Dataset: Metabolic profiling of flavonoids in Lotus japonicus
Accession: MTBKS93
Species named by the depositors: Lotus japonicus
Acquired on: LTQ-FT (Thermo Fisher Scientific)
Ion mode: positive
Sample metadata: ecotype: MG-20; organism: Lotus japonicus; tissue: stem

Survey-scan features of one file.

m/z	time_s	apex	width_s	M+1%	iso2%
1203.4396	1987	3.4e4	15	66	-
249.2061	1990	5.5e4	49	-	-
380.0324	1992	4.2e4	83	-	-
786.2824	2000	3.7e4	13	-	-
376.0383	2015	1.2e5	198	-	-
271.1879	2015	5.5e4	15	-	-
249.2060	2019	5.3e4	33	-	-
235.1805	2019	3.5e4	23	-	-
1146.7552	2019	3.4e4	32	-	-
266.2326	2026	4.3e4	26	-	-
271.1880	2030	6.3e4	35	20	-
235.1804	2030	3.6e4	10	-	-
595.1659	2032	4.5e6	13	27	4
297.5832	2032	4.5e5	13	21	-
297.5808	2032	2.0e5	13	47	-
1208.2981	2032	7.3e4	13	107	-
614.1395	2032	6.1e4	15	65	-
433.1131	2032	6.0e4	15	19	-
298.0827	2032	4.9e4	17	22	-
1203.4401	2032	3.2e4	20	-	-
1211.3068	2034	5.2e5	15	62	23
596.1574	2034	1.3e5	15	-	-
911.2192	2034	1.2e5	15	78	-
1243.2440	2034	5.3e4	15	57	25
605.6545	2034	4.7e4	15	59	-
294.2640	2034	3.1e4	31	-	-
617.1481	2037	2.9e5	23	27	5
562.8437	2037	3.2e4	1065	-	-
376.0382	2049	1.3e5	37	-	-
1125.6435	2052	3.6e4	1046	-	-
625.1768	2054	7.3e4	15	32	-
235.1805	2054	3.5e4	26	-	-
670.2710	2058	5.3e5	18	31	5
675.2264	2058	2.3e5	18	35	6
335.1360	2058	4.4e4	18	-	-
635.2339	2061	6.5e5	15	35	6
1322.5083	2061	8.5e4	12	64	-
1327.4635	2061	8.3e4	12	66	-
317.6173	2061	5.3e4	12	30	-
947.3296	2061	4.6e4	12	-	-
1261.5181	2061	4.6e4	15	70	-
503.1914	2061	4.3e4	12	-	-
490.2287	2061	3.7e4	14	-	-
1269.3842	2061	2.9e4	12	63	-
295.0926	2063	3.3e4	15	-	-
741.2244	2072	1.1e5	13	33	-
411.1401	2072	4.8e4	16	-	-
282.5770	2079	3.6e4	11	37	-
565.1555	2082	5.4e5	14	31	4
587.1376	2082	7.9e4	14	29	-
1151.2854	2082	7.8e4	11	65	-
249.2060	2082	5.2e4	59	-	-
271.1880	2084	6.6e4	48	-	-
282.5781	2084	4.1e4	14	32	-
380.0323	2087	4.3e4	79	-	-
266.2326	2087	3.9e4	34	-	-
705.2373	2089	3.3e4	12	-	-
681.2774	2092	1.3e5	18	40	-
700.2819	2092	7.4e4	14	32	-
611.1615	2095	8.9e4	17	25	-
633.1433	2095	2.9e4	17	-	-
786.3039	2099	1.3e5	17	37	-
751.2667	2099	8.2e4	14	35	-
791.2594	2099	7.2e4	17	34	-
804.2931	2099	3.3e4	17	46	-
769.2775	2099	3.1e4	14	-	-
741.2246	2106	9.4e4	19	37	-
795.2353	2106	4.3e4	16	-	-
266.2326	2110	5.1e4	26	-	-
830.2725	2110	4.8e4	16	-	-
765.2249	2114	7.1e4	19	-	-
1003.3302	2114	4.5e4	19	-	-
800.2618	2114	4.2e4	19	-	-
271.1880	2129	6.0e4	31	-	-
599.1977	2129	3.2e4	15	-	-
503.1915	2133	1.4e5	16	26	-
538.2286	2133	7.5e4	12	26	-
266.2326	2133	4.3e4	21	-	-
997.2001	2133	3.4e4	37	-	-
543.1840	2133	3.2e4	12	-	-
681.1665	2137	8.5e5	15	34	7
703.1484	2137	1.3e5	15	32	8
340.5837	2137	6.7e4	15	-	-
340.5805	2137	3.2e4	15	30	-
997.7728	2137	2.8e4	42	-	-
997.4862	2139	4.4e4	37	-	-
997.6302	2139	3.6e4	23	-	-
374.1448	2142	3.6e4	13	-	-
266.2325	2144	4.4e4	13	-	-
1163.4002	2144	3.8e4	44	79	-
997.3433	2144	3.0e4	37	-	-
492.2442	2150	2.3e5	14	26	-
376.0383	2150	1.3e5	120	-	-
497.1996	2150	1.1e5	16	28	-
457.2071	2150	9.7e4	16	26	-
475.2177	2150	4.6e4	14	35	-
1120.7301	2150	3.8e4	97	-	-
492.2367	2150	3.2e4	14	-	-
568.2394	2153	3.9e4	14	-	-
533.2022	2153	3.4e4	14	-	-
1124.6417	2155	1.1e5	89	-	-
321.1082	2155	7.5e4	13	20	-
827.2615	2158	8.9e4	15	44	-
711.1777	2162	4.5e4	18	-	-
1163.5666	2162	2.9e4	25	-	-
266.2325	2165	4.6e4	40	20	-
760.2668	2165	4.5e4	24	-	-
624.1929	2173	2.9e4	21	37	-
235.1805	2177	3.5e4	89	-	-
492.2442	2181	2.3e5	16	25	-
497.1996	2181	1.3e5	16	24	-
475.2177	2181	5.2e4	14	-	-
971.4098	2181	3.5e4	10	-	-
681.2773	2181	3.4e4	17	25	-
721.2345	2184	7.0e4	16	35	-
756.2717	2184	6.9e4	16	40	-
249.2061	2184	5.7e4	90	-	-
761.2272	2184	3.5e4	12	-	-
1019.2672	2184	3.2e4	12	-	-
601.1532	2199	1.2e5	24	31	-
271.1880	2199	6.6e4	88	15	-
235.1804	2199	4.2e4	20	-	-
376.0383	2201	1.3e5	95	-	-
1176.3091	2201	8.4e4	18	110	-
1465.8935	2201	5.8e4	16	70	-
266.2326	2201	5.4e4	51	14	-
1179.2706	2201	4.3e4	18	60	-
1157.3361	2201	4.2e4	16	59	-
579.1710	2203	5.9e6	16	28	4
289.5858	2203	6.1e5	16	22	-
725.2293	2203	3.8e5	14	33	9
433.1133	2203	2.8e5	16	25	-
289.5834	2203	2.8e5	16	48	-
580.1645	2203	1.8e5	16	-	-
290.0856	2203	6.4e4	16	23	-
871.2874	2203	5.4e4	9	36	-
433.1070	2203	4.2e4	11	21	-
1179.3177	2205	4.1e5	22	62	20
1466.3946	2205	4.1e4	18	98	-
589.6597	2205	3.7e4	18	66	-
887.2266	2208	1.1e5	18	81	-
618.6582	2210	4.6e4	18	69	-
751.2450	2212	1.5e5	14	39	10
786.2822	2212	1.2e5	14	38	11
791.2374	2212	7.3e4	14	34	-
235.1805	2212	3.9e4	32	-	-
721.2344	2217	8.2e4	15	37	-
756.2715	2217	8.0e4	12	37	-
761.2268	2217	4.0e4	12	-	-
609.1821	2222	4.4e4	14	31	-
249.2060	2227	5.8e4	38	-	-
786.3036	2227	4.5e4	17	33	-
791.2591	2227	3.4e4	13	-	-
751.2667	2227	3.2e4	17	43	-
1128.3750	2231	5.6e4	18	63	27
860.2832	2235	3.2e4	15	-	-
1179.5348	2242	3.9e4	20	107	-
756.2715	2245	1.5e6	14	36	8
721.2344	2245	1.3e6	20	34	8
761.2268	2245	6.4e5	16	38	11
378.1363	2245	1.3e5	14	32	-
589.1921	2245	1.2e5	16	30	-
1494.5094	2245	1.2e5	14	78	35
360.6177	2245	1.0e5	20	32	-
1347.5196	2245	8.0e4	20	68	30
559.1814	2245	7.3e4	16	24	-
1499.4652	2245	7.2e4	14	-	-
378.1323	2245	6.6e4	14	65	-
380.6139	2245	5.2e4	14	38	-
360.6142	2245	4.9e4	14	66	-
793.1642	2245	4.0e4	14	42	-
235.1805	2245	4.0e4	33	18	-
758.2186	2245	3.9e4	14	82	-
681.2778	2245	3.2e4	17	-	-
252.0930	2245	3.1e4	14	33	-
777.2032	2245	3.1e4	16	36	-
266.2326	2247	4.3e4	25	17	-
271.1881	2252	6.2e4	37	22	-
667.2980	2252	6.0e4	17	38	-
266.2326	2258	3.4e4	12	-	-
841.2766	2264	8.2e5	20	43	11
863.2585	2264	2.6e5	17	36	11
420.6389	2264	7.3e4	20	44	-
433.1132	2264	3.5e4	17	-	-
420.6341	2264	3.5e4	20	44	-
235.1802	2264	3.3e4	21	21	-
249.2060	2267	5.8e4	69	-	-
271.1879	2271	5.8e4	17	-	-
380.0324	2271	4.3e4	163	-	-
667.2980	2278	5.7e4	18	36	-
619.2030	2285	1.5e5	18	28	-
654.2401	2285	1.3e5	18	34	-
659.1957	2285	7.9e4	18	32	-
266.2326	2285	5.2e4	39	-	-
758.2664	2285	3.7e4	14	-	-
235.1805	2300	3.7e4	43	-	-
1135.5542	2307	3.0e4	19	56	-
271.1880	2315	6.7e4	56	-	-
266.2326	2315	4.6e4	50	-	-
770.2510	2319	3.0e4	14	-	-
